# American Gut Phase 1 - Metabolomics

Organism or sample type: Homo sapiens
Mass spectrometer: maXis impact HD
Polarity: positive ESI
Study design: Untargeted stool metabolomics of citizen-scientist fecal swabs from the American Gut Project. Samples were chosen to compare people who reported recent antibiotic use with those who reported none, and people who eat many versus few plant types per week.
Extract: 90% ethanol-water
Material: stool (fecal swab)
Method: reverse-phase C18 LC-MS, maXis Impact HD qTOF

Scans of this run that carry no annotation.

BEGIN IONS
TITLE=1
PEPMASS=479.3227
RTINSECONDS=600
98.9804 3
119.0851 2
124.9355 9
133.0850 2
165.0946 3
224.0455 2
226.9469 2
228.2366 2
267.1687 2
306.6667 2
364.1923 3
367.2392 2
417.1798 3
419.2332 2
420.2782 2
428.6614 2
431.3419 3
435.3494 2
436.3684 3
461.9824 2
476.3280 6
479.3243 100
END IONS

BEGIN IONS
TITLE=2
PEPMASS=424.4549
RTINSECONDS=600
87.0288 74
90.9753 84
140.0441 63
178.0073 45
190.9009 55
195.1190 61
196.1356 95
210.1521 61
227.2027 55
283.1638 79
292.1366 100
342.7739 71
354.9757 61
357.1502 45
363.1504 47
379.3230 74
385.2462 84
391.7066 66
407.3442 55
408.0827 50
422.1765 61
422.2133 87
END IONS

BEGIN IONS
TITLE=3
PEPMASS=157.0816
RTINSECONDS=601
90.9756 13
115.9606 3
135.9821 4
157.0832 100
END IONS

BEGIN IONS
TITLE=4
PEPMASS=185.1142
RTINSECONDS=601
117.9793 11
123.1121 5
142.1569 10
143.9585 8
162.9909 4
185.1147 100
END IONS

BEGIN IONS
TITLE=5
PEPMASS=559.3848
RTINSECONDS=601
87.0442 37
99.0820 5
128.1047 4
176.1506 6
193.0763 4
203.1295 4
233.1758 5
264.2668 14
369.2280 7
425.0099 4
465.6533 4
513.3713 5
515.3354 13
519.0057 10
519.2668 20
524.3240 5
524.4701 6
537.2920 4
556.2722 5
557.3689 15
557.8792 4
559.3798 100
END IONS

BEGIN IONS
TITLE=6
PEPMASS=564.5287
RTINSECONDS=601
99.0424 6
151.0836 8
252.2507 9
252.2722 7
260.9027 6
264.2661 73
265.2733 25
282.2780 27
283.2890 14
458.2897 6
479.3265 6
521.2681 9
528.5156 9
546.5265 100
547.5310 33
548.5209 10
549.5457 7
561.3263 80
561.5291 7
561.6530 6
561.7233 6
562.3281 39
END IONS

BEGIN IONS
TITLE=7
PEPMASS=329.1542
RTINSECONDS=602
89.0630 6
90.9748 11
92.9804 4
119.9594 8
146.9749 4
269.1835 9
283.1722 6
286.9906 6
327.2142 4
327.2475 4
329.1569 100
END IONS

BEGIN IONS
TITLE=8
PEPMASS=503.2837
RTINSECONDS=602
82.9429 4
107.0708 4
149.0569 4
185.1115 3
198.0813 4
232.8587 3
237.1090 3
261.1061 3
271.1164 3
321.1094 3
400.2390 3
404.2353 4
433.1472 5
437.1925 5
437.2375 4
445.3045 3
457.2752 10
500.7951 3
500.9452 4
501.3290 9
501.3839 6
503.2845 100
END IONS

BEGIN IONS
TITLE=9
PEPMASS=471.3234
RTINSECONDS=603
78.9778 6
132.9943 6
151.0994 6
215.1854 4
229.2330 4
268.9589 4
285.0517 4
360.1534 4
360.7729 4
381.0907 4
383.3087 4
406.3346 4
410.9507 4
424.3426 4
429.0148 4
468.3822 7
468.4195 4
468.5467 5
469.3534 9
469.3939 4
469.4294 5
471.3277 100
END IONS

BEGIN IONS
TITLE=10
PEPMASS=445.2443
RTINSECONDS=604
125.9763 4
172.9785 5
175.0340 4
191.0306 3
291.1960 4
321.7513 5
341.1914 6
342.1919 5
354.2296 4
377.1910 4
387.1934 3
399.1986 3
399.2306 15
400.2471 4
403.0164 6
406.9973 4
424.9968 3
429.2781 4
443.2672 6
443.2987 9
443.3391 18
445.2437 100
END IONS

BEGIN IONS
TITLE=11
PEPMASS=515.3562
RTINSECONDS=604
129.0606 5
142.9530 3
215.0691 3
216.1640 4
272.2599 5
283.2522 4
339.1005 5
340.9535 3
345.0110 5
349.1846 5
357.1450 3
434.0042 4
435.3577 4
457.3441 4
469.3465 4
474.9507 3
475.2529 4
512.4982 5
513.2334 4
513.3417 4
513.4841 5
515.3539 100
END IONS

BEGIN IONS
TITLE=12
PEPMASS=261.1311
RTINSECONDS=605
90.9752 9
132.0513 7
199.0929 6
205.1000 7
261.1288 100
END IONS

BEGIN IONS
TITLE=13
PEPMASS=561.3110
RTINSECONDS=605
87.0489 8
107.9649 7
148.0936 8
149.1350 6
226.8941 6
226.9524 6
247.1320 6
282.2860 7
326.9441 6
396.0644 6
469.3103 6
476.9571 6
479.3166 6
515.3197 24
519.1801 6
519.2636 25
520.2579 8
558.4297 6
559.1746 6
559.3796 100
559.4394 12
559.5171 69
END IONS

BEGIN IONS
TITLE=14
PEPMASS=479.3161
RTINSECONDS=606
98.9802 96
124.9359 100
133.0830 22
153.0851 27
196.8576 22
226.2184 26
243.9420 22
267.1645 29
283.2628 24
295.1381 31
311.1360 51
312.1449 23
353.2614 30
421.2578 31
433.1843 31
435.0154 32
435.3745 61
436.9776 29
459.2817 22
465.2196 32
473.4739 32
477.2892 28
END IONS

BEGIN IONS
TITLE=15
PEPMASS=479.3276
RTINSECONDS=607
98.9825 9
124.9414 3
140.9046 2
196.0939 2
211.0314 3
212.9766 2
311.1311 10
329.1451 2
345.1032 1
410.9300 2
414.9874 1
435.1550 2
436.1818 2
461.8023 2
471.0257 2
476.2843 2
476.4014 1
476.9905 1
477.2090 2
479.3237 100
END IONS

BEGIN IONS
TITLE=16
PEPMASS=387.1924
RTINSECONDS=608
82.9425 7
168.0799 9
175.1194 13
176.9683 10
177.0224 7
177.1123 5
205.1065 10
283.1569 9
306.0945 11
311.2143 6
322.1340 7
341.1978 17
344.9772 10
345.1917 6
365.0520 6
367.1773 11
369.0657 6
384.2729 7
385.2547 100
385.2887 34
END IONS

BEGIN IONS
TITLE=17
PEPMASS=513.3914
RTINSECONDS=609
79.0539 4
133.1002 5
147.0022 5
147.0400 11
216.9275 4
242.2630 4
255.2251 4
256.2626 11
283.1463 4
283.1766 8
299.1455 5
315.1840 4
341.2169 5
342.1062 4
359.4358 4
378.9947 4
412.3222 4
420.2788 5
445.2749 6
510.3895 10
511.2978 6
513.3881 100
END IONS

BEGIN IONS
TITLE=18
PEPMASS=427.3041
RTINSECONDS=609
167.0782 6
175.1121 4
205.1175 2
223.1702 4
254.1231 2
261.1905 2
312.8459 5
326.1109 5
358.9507 4
360.0051 3
381.2717 3
383.2183 3
386.9968 3
425.1935 4
425.2793 2
427.3025 100
END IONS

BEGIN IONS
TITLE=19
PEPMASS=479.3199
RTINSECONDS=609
89.0599 5
98.9861 4
124.9382 6
163.0757 2
184.8893 2
199.1450 3
206.8902 2
252.9649 2
267.1796 2
276.9883 2
309.3242 2
311.1383 12
340.9614 2
345.0949 2
419.2391 3
455.9359 2
458.9870 3
465.3873 3
476.3002 4
476.3336 2
477.1736 2
479.3268 100
END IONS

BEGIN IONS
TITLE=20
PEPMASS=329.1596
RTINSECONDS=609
80.9461 3
90.9746 15
161.0152 5
175.0332 4
188.0773 3
228.9073 5
283.1515 11
293.2028 3
310.1834 4
311.2036 2
326.9918 4
327.1832 3
327.2463 7
327.2808 5
329.1578 100
END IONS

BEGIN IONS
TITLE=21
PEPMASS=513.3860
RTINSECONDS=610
89.0594 14
105.0638 16
132.9067 22
139.0408 12
147.0777 16
229.1096 14
242.9196 17
263.8123 12
275.1321 15
396.9931 13
411.3284 12
428.9848 13
447.0607 13
470.3060 12
474.2984 20
476.9249 12
494.3793 12
508.2679 12
510.4102 31
511.2969 15
511.4485 18
513.3882 100
END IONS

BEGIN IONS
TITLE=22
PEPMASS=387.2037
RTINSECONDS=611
133.0854 7
146.9989 5
173.8098 2
206.0845 5
230.0155 5
283.1532 5
295.1956 4
306.9678 3
319.2162 3
341.1881 9
345.1523 3
372.2239 3
385.2539 39
385.2895 24
385.3270 4
387.2009 100
END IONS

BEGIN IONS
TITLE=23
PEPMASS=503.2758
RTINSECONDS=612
87.0445 5
187.1125 4
189.1009 5
203.1075 5
222.9787 5
245.0535 6
343.1825 4
357.1803 7
399.7979 4
418.9759 3
425.2259 4
437.1972 3
438.1928 4
457.2737 10
458.2773 5
461.2496 4
465.0059 3
500.4019 6
500.9534 3
501.3401 12
501.3746 22
503.2828 100
END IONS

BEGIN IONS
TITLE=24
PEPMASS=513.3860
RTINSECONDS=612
79.0545 21
101.0691 70
102.9374 16
133.0239 61
157.1186 16
175.1244 17
256.2715 23
263.1567 18
268.9806 21
311.1674 23
348.9783 16
355.2105 16
365.1513 21
404.9778 27
425.3305 29
443.0917 22
470.3091 20
492.4197 17
510.3284 30
511.1144 20
511.8315 18
513.3853 100
END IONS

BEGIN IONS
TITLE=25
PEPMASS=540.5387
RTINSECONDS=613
137.1266 7
239.2364 7
241.2760 8
254.2882 11
256.2637 11
266.2826 21
282.2870 12
284.2958 36
302.3097 17
327.1995 10
383.1902 7
522.5206 53
523.5330 22
525.5342 7
537.2482 12
537.3149 8
537.4455 10
538.2868 8
538.3276 21
538.5304 10
538.8643 7
540.5339 100
END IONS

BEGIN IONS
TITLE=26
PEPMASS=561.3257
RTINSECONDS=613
80.9458 3
288.0430 3
385.0087 4
415.2276 5
427.2805 6
459.2540 5
479.3452 7
513.3587 7
515.3287 4
517.3287 5
519.2641 16
520.2447 7
520.2928 4
521.2278 3
521.2632 7
550.3336 3
553.9138 4
558.3909 8
558.4664 3
559.3802 89
559.5142 23
561.3246 100
END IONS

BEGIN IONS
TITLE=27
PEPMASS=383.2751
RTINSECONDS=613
115.9551 9
129.0539 9
145.0852 7
152.9991 7
227.1726 6
255.0891 11
301.1864 7
338.3428 9
341.1448 6
341.2164 13
367.2769 10
381.1901 15
381.2828 5
383.2763 100
END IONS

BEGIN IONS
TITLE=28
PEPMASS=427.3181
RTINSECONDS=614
85.0265 55
90.9786 40
100.0811 76
133.0503 47
163.1114 58
173.0777 35
183.9810 44
198.1308 40
198.8945 45
247.9080 51
291.1702 33
313.0134 35
359.1223 35
383.1078 44
385.9448 38
425.1962 35
425.2359 100
425.2796 69
END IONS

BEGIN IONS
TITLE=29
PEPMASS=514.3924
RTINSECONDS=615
98.9829 66
103.0754 82
119.0070 88
151.0130 36
219.2169 46
228.2402 42
228.9999 48
273.1877 46
283.2733 46
411.2723 44
440.3656 36
445.1268 40
457.3313 60
457.4184 32
469.3130 46
469.9860 42
470.3208 54
496.3772 56
511.3544 70
512.5106 72
514.3904 100
END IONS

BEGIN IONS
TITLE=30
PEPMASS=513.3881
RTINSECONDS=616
89.0600 12
119.0079 31
125.1114 7
133.0842 8
190.1076 12
246.9074 7
327.1922 11
344.0666 10
378.9849 7
379.1414 9
381.7989 9
405.1831 9
469.3245 9
510.2651 9
510.4662 6
511.2674 27
511.3940 15
511.7648 12
513.3920 100
END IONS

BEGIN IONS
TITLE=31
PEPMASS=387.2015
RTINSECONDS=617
195.1427 3
214.0380 3
218.0839 3
225.0899 3
246.0905 4
283.1495 6
299.1550 3
318.9866 4
321.2498 2
325.2898 2
341.0130 5
341.1785 4
371.2233 8
371.3052 3
385.1896 4
385.2538 23
385.2911 11
385.3897 3
387.2007 100
END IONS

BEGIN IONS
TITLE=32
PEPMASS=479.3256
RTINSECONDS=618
87.0489 3
98.9823 3
124.9373 5
221.1538 2
230.0292 3
232.0905 2
283.1753 3
311.1237 4
312.1354 3
345.1891 3
414.1181 3
416.9919 2
422.2410 3
436.3636 2
465.3669 2
476.3230 3
477.2787 4
479.3210 100
END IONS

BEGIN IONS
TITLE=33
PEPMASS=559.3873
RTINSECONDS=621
87.0426 12
125.1318 11
158.9642 6
167.0668 6
193.0838 5
200.8934 5
203.1275 6
271.1562 5
325.0753 7
343.2127 5
419.2191 5
455.5174 5
457.2775 8
469.2092 5
515.3161 23
517.3243 5
519.2645 12
520.2579 6
556.4015 15
556.7413 5
557.3678 11
559.3798 100
END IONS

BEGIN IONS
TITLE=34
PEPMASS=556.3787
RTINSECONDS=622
85.0983 28
87.0461 100
88.0452 29
107.9600 27
133.0849 30
203.1256 30
205.1453 23
349.2016 23
371.1058 30
389.2214 35
415.0891 28
448.9625 23
493.2723 28
493.3213 30
503.3107 26
553.2684 23
553.3055 29
553.3490 59
553.8416 32
554.3558 39
554.4188 30
554.8460 37
END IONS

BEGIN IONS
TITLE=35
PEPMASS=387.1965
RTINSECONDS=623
157.9864 4
179.1122 2
191.0122 3
213.9538 3
216.9267 3
225.1084 3
283.1541 3
316.9777 4
323.1799 3
340.3378 3
341.1982 5
341.8964 3
342.2070 3
364.9266 3
377.2063 4
384.2383 3
384.3193 3
385.1931 5
385.2553 31
385.3165 7
387.1969 100
END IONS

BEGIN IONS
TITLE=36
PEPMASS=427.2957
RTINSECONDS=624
78.9781 58
90.9755 78
101.0577 47
226.9590 100
229.1615 44
258.8908 51
258.9567 84
263.0612 64
304.1649 45
370.2255 44
384.9894 36
385.1267 29
385.9850 29
424.1837 44
425.2788 62
425.4887 42
END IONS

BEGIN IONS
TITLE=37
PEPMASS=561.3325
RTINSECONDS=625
147.9130 4
190.9115 3
226.1295 5
255.1160 3
266.8567 3
282.2837 12
395.3029 3
409.3665 3
457.2787 5
469.3071 3
495.2912 5
515.3211 5
517.3237 4
519.2604 14
520.2770 7
521.2645 8
558.4570 3
559.3228 5
559.3811 63
559.4489 8
559.5176 43
561.3260 100
END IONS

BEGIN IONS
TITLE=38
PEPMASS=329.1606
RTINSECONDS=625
90.9767 18
124.0863 7
132.9659 7
190.9680 11
191.1817 10
191.8974 8
208.0722 7
210.1865 6
261.1381 10
283.1559 13
322.2237 8
327.2444 7
329.1589 100
END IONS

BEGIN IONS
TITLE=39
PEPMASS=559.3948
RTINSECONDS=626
87.0433 36
167.0692 52
180.9920 33
203.1296 71
226.9558 44
248.9048 41
264.2664 33
269.9822 39
272.2546 42
326.9767 48
328.2094 35
329.2552 36
351.1071 38
373.0962 47
515.3203 47
515.9783 35
519.2598 100
520.2504 67
521.1620 36
521.2715 55
540.4759 35
557.3603 39
END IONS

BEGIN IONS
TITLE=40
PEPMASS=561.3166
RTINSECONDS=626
89.0576 4
90.9773 4
124.0843 4
175.0352 4
252.8843 4
282.2870 6
298.9829 6
299.1487 5
310.3090 12
399.1821 5
498.3244 4
515.3141 13
516.3370 4
519.2657 11
521.2693 13
529.7124 5
530.2902 4
531.0367 5
558.3802 4
558.6010 5
559.3826 100
559.5203 82
END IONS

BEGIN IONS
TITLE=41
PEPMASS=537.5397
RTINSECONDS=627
87.0442 6
134.0122 6
218.9114 9
251.0240 9
254.2548 9
281.2928 18
282.2789 100
283.2705 15
291.1938 9
299.3076 30
300.3076 6
319.0506 6
438.0636 8
466.9620 5
469.0009 5
469.1263 6
471.7679 8
479.3173 17
497.2375 8
535.2866 10
535.3638 10
537.5328 46
END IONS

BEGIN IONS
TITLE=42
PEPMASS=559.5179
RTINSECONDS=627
87.0404 5
111.0063 2
157.1224 3
203.1340 5
204.1390 2
264.2671 2
321.2231 2
392.2022 3
457.2794 2
469.3035 2
515.3253 3
516.3268 3
519.2650 10
520.2562 3
521.2560 4
521.3126 2
522.2632 3
539.4140 2
556.3726 6
557.3693 2
557.4343 6
559.5186 100
END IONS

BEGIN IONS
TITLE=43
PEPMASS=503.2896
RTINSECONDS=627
140.0603 29
145.1021 34
203.0274 30
225.1081 25
247.0520 29
262.0644 21
337.2347 26
341.2010 28
366.2649 26
383.2823 40
400.2462 33
401.0075 25
416.2904 31
419.1863 28
427.2290 22
457.2805 78
458.2839 52
467.4299 25
501.1566 22
501.2945 35
501.3298 37
501.3702 100
END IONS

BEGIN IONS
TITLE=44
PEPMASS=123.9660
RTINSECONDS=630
121.9638 1
123.9637 100
END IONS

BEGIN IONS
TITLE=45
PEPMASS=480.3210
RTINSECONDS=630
89.0478 19
124.9378 62
222.9742 29
226.9458 24
301.1436 16
311.1310 18
312.1429 26
320.2293 26
361.1567 25
412.0606 22
414.1723 17
433.1881 21
452.7685 24
465.3395 22
477.2912 24
480.3242 100
END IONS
